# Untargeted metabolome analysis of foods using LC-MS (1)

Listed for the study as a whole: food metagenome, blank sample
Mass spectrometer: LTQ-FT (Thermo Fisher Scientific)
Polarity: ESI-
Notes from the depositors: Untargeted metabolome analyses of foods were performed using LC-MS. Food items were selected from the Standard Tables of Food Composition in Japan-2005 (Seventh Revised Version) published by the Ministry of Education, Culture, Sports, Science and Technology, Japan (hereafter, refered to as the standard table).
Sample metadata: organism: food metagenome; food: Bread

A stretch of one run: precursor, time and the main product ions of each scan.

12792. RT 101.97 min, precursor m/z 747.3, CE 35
intense: 531.1, 729.7, 283.3, 453.4
moderate: 523.4, 731.4, 684.6, 282.3, 471.5, 519.2, 512.8, 728.7, 281.5, 711.8, 685.6, 417.2, 689.7
faint: 673.5

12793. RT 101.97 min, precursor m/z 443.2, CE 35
intense: 204.2, 425.5, 399.4, 203.1, 407.4, 397.8, 387.5, 313.4
moderate: 389.2, 353.2, 424.4, 312.7, 398.7, 255.4, 381.4, 341.2, 253.2, 363.5

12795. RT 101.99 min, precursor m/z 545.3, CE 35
intense: 426.3, 425.4
moderate: 485.8, 484.9
faint: 486.4, 482.1, 491.6, 527.4, 528.3, 507.1, 510.5, 468.3, 514.0, 502.3, 342.5

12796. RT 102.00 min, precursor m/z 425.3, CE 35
intense: 255.3
faint: 187.0

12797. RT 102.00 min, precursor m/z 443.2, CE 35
intense: 204.1, 387.6, 398.7, 313.3, 425.4, 424.5, 203.0, 407.4, 353.3, 399.4
moderate: 267.4, 389.4, 396.2, 255.4, 382.5, 314.4, 295.4, 335.3

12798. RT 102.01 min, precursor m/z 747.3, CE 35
intense: 531.3, 729.7, 453.2, 704.1
moderate: 731.9, 687.7, 728.7, 644.7, 573.2, 513.0, 710.8, 548.3, 457.6, 471.3, 297.4, 530.6, 282.5, 610.0

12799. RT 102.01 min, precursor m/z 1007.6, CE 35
intense: 971.2, 397.2, 691.3, 415.1, 311.4
moderate: 295.4, 709.5, 677.3, 689.5, 675.3, 953.6, 693.3, 968.9, 969.7, 989.0, 379.2, 671.1, 694.5

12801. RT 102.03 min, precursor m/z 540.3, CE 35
intense: 480.3
faint: 255.4, 521.4

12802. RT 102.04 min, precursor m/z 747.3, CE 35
intense: 531.3, 729.6
moderate: 471.4, 453.3, 685.9, 283.3, 495.3, 467.9, 660.2, 731.7, 282.2
faint: 573.3, 523.2, 299.4, 733.5, 284.4, 547.6, 373.3

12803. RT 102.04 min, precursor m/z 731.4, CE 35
intense: 631.3, 283.4
moderate: 531.0
faint: 457.2, 687.7, 694.9, 712.5, 713.5, 479.5, 447.5

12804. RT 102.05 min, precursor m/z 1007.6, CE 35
intense: 971.5, 397.2, 415.2
moderate: 691.3, 675.1, 295.3, 309.3, 379.2, 953.4, 671.4, 970.9, 525.6, 365.6, 677.2, 969.3, 978.3, 709.3
faint: 794.9

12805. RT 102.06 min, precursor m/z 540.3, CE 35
intense: 481.3, 480.3
moderate: 523.4
faint: 505.4, 255.2, 256.3, 482.2

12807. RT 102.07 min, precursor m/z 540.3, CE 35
intense: 480.3
faint: 255.3

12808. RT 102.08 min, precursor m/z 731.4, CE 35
intense: 631.3, 283.3
moderate: 531.2
faint: 530.5, 457.0, 687.7, 713.5, 295.3, 712.5, 447.3, 685.8, 465.4, 695.0

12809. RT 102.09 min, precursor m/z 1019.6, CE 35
intense: 983.5, 613.6, 958.8, 423.6, 743.2, 947.5, 691.3, 414.8, 919.4, 886.9, 633.4, 775.7, 497.5, 959.9
moderate: 1000.7, 928.9, 581.6, 963.1

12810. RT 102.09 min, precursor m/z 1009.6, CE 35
intense: 974.5, 973.8, 694.3
moderate: 397.2, 313.3, 693.2, 398.1, 678.3, 677.1, 712.3, 415.2
faint: 972.6, 314.4, 416.2, 992.8, 574.9, 711.2, 692.6

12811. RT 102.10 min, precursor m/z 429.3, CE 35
intense: 341.3, 411.3, 339.4, 357.3, 369.3, 385.4
moderate: 325.0, 255.3, 367.4, 393.2, 383.2, 387.4, 327.1, 160.8, 323.3, 355.0, 412.7, 175.8

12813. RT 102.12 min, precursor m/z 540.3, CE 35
intense: 480.3
faint: 255.3, 521.6

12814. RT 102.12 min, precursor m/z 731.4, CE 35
intense: 631.2, 283.4, 531.0
faint: 530.1, 457.2, 687.7, 713.6, 695.0, 694.3, 589.6, 712.2, 676.3, 716.0

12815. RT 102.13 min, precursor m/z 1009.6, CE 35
intense: 973.4, 313.3, 693.3
moderate: 397.3, 972.8, 711.5
faint: 415.2, 971.2, 677.0, 677.8, 954.7, 691.4, 675.5, 659.2, 991.7, 609.3, 467.4, 291.4

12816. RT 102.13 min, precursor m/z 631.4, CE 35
intense: 283.3, 531.2
moderate: 431.1
faint: 595.4, 457.3, 613.4, 430.5, 455.5, 612.5

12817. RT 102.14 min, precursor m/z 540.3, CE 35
intense: 480.3, 481.4
faint: 523.4, 255.4, 522.4

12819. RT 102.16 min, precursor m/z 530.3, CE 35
intense: 480.4
faint: 255.3

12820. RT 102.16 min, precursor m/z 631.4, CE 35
intense: 283.3, 531.3
faint: 431.0, 457.1, 612.6

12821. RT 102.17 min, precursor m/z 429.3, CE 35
intense: 341.3, 339.4, 385.2, 411.3
moderate: 393.3, 255.3, 410.5, 343.3, 401.3, 314.2, 165.1, 359.3, 247.1, 179.1, 354.9, 367.6, 281.2, 158.9

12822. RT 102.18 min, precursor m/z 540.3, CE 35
intense: 481.3, 480.3
moderate: 523.4
faint: 256.4, 255.3, 505.1

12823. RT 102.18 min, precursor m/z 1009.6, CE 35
intense: 973.5, 397.1, 693.2, 313.3
moderate: 972.7, 711.3, 415.1
faint: 677.3, 971.5, 955.1, 295.4, 398.2, 691.2, 361.4, 311.3, 703.2, 673.2, 721.0

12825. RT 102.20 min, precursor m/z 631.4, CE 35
intense: 283.4, 531.3
faint: 431.1, 457.3, 530.7, 595.3, 430.5

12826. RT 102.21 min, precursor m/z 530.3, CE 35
intense: 480.3
faint: 255.3

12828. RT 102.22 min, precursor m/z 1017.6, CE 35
intense: 958.0, 973.7, 488.6, 713.2
moderate: 589.6, 343.4, 888.9, 887.7, 397.2, 901.5, 926.2, 934.6, 979.8, 435.2, 591.3, 395.9, 736.2, 649.7

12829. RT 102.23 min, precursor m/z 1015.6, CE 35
intense: 723.4, 998.0, 461.3, 998.8, 843.3, 997.3, 995.9, 499.5, 1000.2, 971.3, 835.7, 687.8, 763.6, 979.5
moderate: 986.7, 956.0, 969.9, 507.6

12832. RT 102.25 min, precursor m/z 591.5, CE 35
intense: 573.5
moderate: 555.5, 389.4, 574.6, 419.4
faint: 493.5, 201.1, 537.5, 401.5, 511.5, 556.6, 547.4, 529.6, 385.6, 494.5

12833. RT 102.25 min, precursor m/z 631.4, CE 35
intense: 284.4, 283.3, 532.3
moderate: 531.2
faint: 458.1, 432.0, 457.2, 614.3, 440.3, 357.9, 322.4, 582.4, 594.3, 588.5, 439.0

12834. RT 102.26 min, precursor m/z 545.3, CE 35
intense: 485.4, 425.3
moderate: 527.5, 481.0, 255.3
faint: 501.5, 467.1, 441.4, 509.2, 173.0, 526.4, 483.0, 491.3, 444.4, 283.4, 291.3, 326.3, 489.8

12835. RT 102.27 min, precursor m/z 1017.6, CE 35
intense: 1000.0, 999.2, 838.7
moderate: 916.9, 789.6, 397.4, 716.5, 974.3, 858.6, 322.8, 787.2, 815.0, 943.2, 915.3, 598.4, 927.6, 930.7, 657.5

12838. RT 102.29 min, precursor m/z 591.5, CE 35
intense: 573.5
moderate: 555.5, 389.4
faint: 201.1, 493.6, 574.6, 401.4, 419.5, 537.5, 511.6, 572.4, 385.4, 547.5, 556.7, 529.6

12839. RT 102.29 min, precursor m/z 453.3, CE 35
intense: 407.3
moderate: 425.4, 435.4
faint: 391.5, 409.4, 206.1, 434.6, 234.1, 408.4, 395.3, 393.4

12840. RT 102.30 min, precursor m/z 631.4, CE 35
intense: 283.3, 284.3
moderate: 532.2, 531.1
faint: 458.3, 457.2, 431.1, 432.2, 191.1, 357.9, 588.5, 587.7

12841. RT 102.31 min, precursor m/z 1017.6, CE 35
intense: 999.0, 986.0, 955.9, 999.9, 687.6, 848.3, 929.7, 325.3, 651.4, 762.1, 860.1, 931.1, 330.4, 975.3, 662.4, 872.1, 884.0
moderate: 1001.8

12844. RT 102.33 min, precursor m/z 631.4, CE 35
intense: 283.3, 284.3
moderate: 531.2, 532.2
faint: 457.2, 431.1, 458.3, 432.0, 191.0, 587.6

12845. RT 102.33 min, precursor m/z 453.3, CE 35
intense: 407.3
moderate: 425.4
faint: 434.9, 409.5, 206.1, 435.6, 283.3, 391.4, 408.7

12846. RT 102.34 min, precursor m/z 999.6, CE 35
intense: 955.9, 982.4, 981.3, 963.2, 557.4, 759.1, 721.9
moderate: 693.2, 747.2, 939.9, 497.3, 938.3, 774.8, 925.9, 980.3, 727.5, 813.2, 311.2

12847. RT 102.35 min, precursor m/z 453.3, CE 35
intense: 408.4, 409.4
moderate: 437.3, 411.4, 407.7, 426.4, 436.1
faint: 200.8, 410.5, 427.2, 395.5, 201.9, 281.3, 353.3, 202.9, 206.0, 302.3, 393.1

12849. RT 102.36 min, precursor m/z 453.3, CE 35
intense: 407.3
moderate: 425.4
faint: 435.4, 206.0, 409.4, 434.6, 391.5

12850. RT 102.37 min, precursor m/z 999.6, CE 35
intense: 981.9
moderate: 955.9, 938.0, 940.7, 880.6, 955.0, 574.0, 983.5, 627.7, 949.9, 811.6
faint: 367.5, 699.0, 791.7, 943.5, 652.8, 958.1, 873.7

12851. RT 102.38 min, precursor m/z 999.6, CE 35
intense: 981.8, 911.9, 830.7, 937.9
moderate: 983.1, 957.0, 939.5, 398.4, 870.1, 883.3, 657.3, 422.9, 900.7, 964.4, 329.5, 936.2
faint: 759.9, 955.7

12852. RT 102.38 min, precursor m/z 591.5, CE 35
intense: 573.5
moderate: 574.6, 555.5, 389.5, 201.1, 556.6
faint: 419.5, 493.6, 401.6, 577.5, 494.6, 537.5, 511.7, 390.5, 575.5, 421.4, 420.5, 512.6

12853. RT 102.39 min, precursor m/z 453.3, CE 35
intense: 408.4, 409.4, 426.4
moderate: 407.7, 411.3, 437.3, 436.3, 207.1, 410.4, 206.1, 301.3
faint: 427.2, 201.9, 200.9, 395.5, 281.3, 419.1, 259.3

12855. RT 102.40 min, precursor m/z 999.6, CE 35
intense: 937.9, 810.5, 982.0, 999.6, 901.4, 939.5, 953.9, 747.5
moderate: 961.7, 673.7, 963.5, 701.0, 927.9, 723.5, 964.8, 453.0, 887.3, 980.6

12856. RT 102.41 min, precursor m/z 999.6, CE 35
intense: 983.0, 982.1, 956.4, 617.8, 929.3, 912.6, 646.1, 620.4, 899.9
moderate: 297.2, 480.7, 882.7, 575.8, 769.8, 388.5, 856.7, 654.2, 744.3

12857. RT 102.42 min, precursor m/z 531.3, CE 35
intense: 471.3, 283.4
moderate: 481.4, 480.5
faint: 453.3, 513.4, 427.4, 281.1, 173.0, 187.1, 431.0, 496.4, 489.4, 487.5, 477.5, 494.8, 381.0

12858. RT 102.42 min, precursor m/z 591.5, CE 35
intense: 573.5, 574.5
moderate: 389.4, 555.5
faint: 201.1, 419.4, 493.5, 401.5, 556.6, 390.4, 511.5, 577.5, 575.5, 537.6, 494.5, 538.6, 402.6, 385.3

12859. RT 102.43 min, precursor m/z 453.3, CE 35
intense: 408.3, 426.3, 409.4, 411.4
moderate: 437.4, 206.1, 410.4, 436.2, 301.3, 207.1, 427.4, 393.6, 395.4
faint: 201.9, 200.8, 440.3, 419.4, 392.7

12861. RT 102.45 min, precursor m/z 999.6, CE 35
intense: 984.2, 863.3, 982.9
moderate: 982.1, 661.7, 985.5, 941.9, 885.9, 967.0, 840.7, 873.8, 320.1, 938.9, 713.7, 944.5, 946.8
faint: 955.1

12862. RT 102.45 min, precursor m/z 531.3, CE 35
intense: 471.4, 283.3, 481.3, 480.4
moderate: 453.4
faint: 513.5, 427.3, 331.2, 173.0, 430.9, 495.3, 280.7, 187.1, 489.2, 516.8, 281.3, 443.3, 493.3

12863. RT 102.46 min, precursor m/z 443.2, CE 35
intense: 387.4, 425.3, 407.3, 424.4, 299.2, 398.5, 396.4, 397.4, 414.4, 371.1
moderate: 399.4, 164.9, 378.5, 293.1, 382.4, 179.1, 427.4, 305.0

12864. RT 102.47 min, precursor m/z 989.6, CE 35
intense: 397.1, 953.2, 673.2, 415.2, 293.3, 677.2
moderate: 379.1, 691.2, 674.6, 655.3, 658.8, 279.5, 944.6
faint: 659.4, 935.4, 972.1, 970.2, 275.2

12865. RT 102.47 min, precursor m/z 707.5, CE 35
intense: 299.3, 653.3, 688.8, 689.7
moderate: 671.1, 645.7, 643.0
faint: 663.7, 644.7, 680.1, 669.4, 448.5, 690.7, 661.5, 444.1, 431.4, 507.7, 662.9

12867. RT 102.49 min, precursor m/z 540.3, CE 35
intense: 480.3
faint: 255.4

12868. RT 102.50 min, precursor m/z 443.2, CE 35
intense: 396.4, 407.2, 387.5, 299.1, 424.3, 371.3, 425.4, 164.9, 398.4
moderate: 305.2, 397.6, 381.5, 380.5, 399.2, 353.2, 219.3, 415.4, 193.0

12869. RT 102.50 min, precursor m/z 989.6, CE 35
intense: 397.2, 953.2, 415.2
moderate: 293.2, 673.2, 677.4, 379.1, 659.2, 691.2, 398.2, 655.1, 675.0
faint: 279.1, 970.6, 935.4, 676.7, 951.4, 952.3

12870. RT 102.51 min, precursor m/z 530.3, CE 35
intense: 480.3

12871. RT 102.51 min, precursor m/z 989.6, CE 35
intense: 397.1, 953.2, 673.1, 677.2
moderate: 293.2, 415.3, 379.1, 659.2, 691.2, 954.3, 935.2, 294.4, 655.0
faint: 675.3, 674.2, 398.3, 678.3, 971.4

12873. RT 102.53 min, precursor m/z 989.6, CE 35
intense: 397.2, 953.3, 673.1, 293.3
moderate: 415.2, 379.2, 659.3, 677.3, 952.3, 691.4
faint: 655.0, 294.3, 676.7, 951.2, 658.3, 674.3, 692.3, 279.2

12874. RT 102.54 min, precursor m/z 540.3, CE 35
intense: 480.3
faint: 255.2

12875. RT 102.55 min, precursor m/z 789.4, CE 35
intense: 453.3, 458.2
moderate: 771.8, 456.3, 701.4, 573.3, 625.6, 753.6, 457.3, 283.4, 702.1, 727.8, 750.4, 746.0, 728.8, 717.2, 752.5
faint: 417.1

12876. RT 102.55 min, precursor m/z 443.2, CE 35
intense: 396.3, 407.3, 398.2, 424.6, 425.4, 299.2, 387.4, 353.4
moderate: 382.8, 337.4, 165.0, 380.1, 389.4, 415.4, 390.7, 327.4, 399.4, 259.2

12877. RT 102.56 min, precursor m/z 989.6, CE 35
intense: 397.1, 953.3, 673.2, 293.3, 415.2
moderate: 677.2, 659.0, 379.2, 954.4, 691.3, 655.2, 398.2, 678.2, 674.3
faint: 952.6, 294.3, 675.3, 279.3

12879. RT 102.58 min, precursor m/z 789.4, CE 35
intense: 453.2, 573.1
moderate: 458.2, 625.2, 701.5, 771.9, 283.4, 456.2, 727.9
faint: 513.0, 751.7, 702.3, 750.5, 752.6, 457.1, 683.8, 700.4, 416.3

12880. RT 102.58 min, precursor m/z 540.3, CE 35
intense: 480.3
faint: 255.2

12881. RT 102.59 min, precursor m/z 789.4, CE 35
intense: 754.5, 454.2, 453.2, 771.6, 574.2
moderate: 728.0, 746.0, 573.1, 752.6, 592.5, 458.3, 459.3, 772.8, 514.0, 732.8, 728.7, 624.9, 566.6

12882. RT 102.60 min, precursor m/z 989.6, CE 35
intense: 397.1, 953.3, 415.3, 673.2
moderate: 293.4, 677.4, 379.2, 659.2, 674.2, 691.3, 676.7, 954.4
faint: 398.2, 935.3, 675.3, 678.3, 305.2, 655.2

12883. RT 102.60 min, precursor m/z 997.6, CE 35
intense: 943.6, 960.5, 961.7, 958.6, 979.7
moderate: 861.7, 897.1, 978.7, 951.1, 858.1, 311.3, 916.5, 942.3, 749.0, 573.6, 959.8, 796.6, 380.3

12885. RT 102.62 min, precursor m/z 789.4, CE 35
intense: 453.3, 573.2
moderate: 458.3, 727.9, 457.4, 512.8, 625.2, 283.3, 771.8, 729.6
faint: 456.2, 750.3, 459.2, 743.8, 487.7, 309.3, 420.2, 701.3
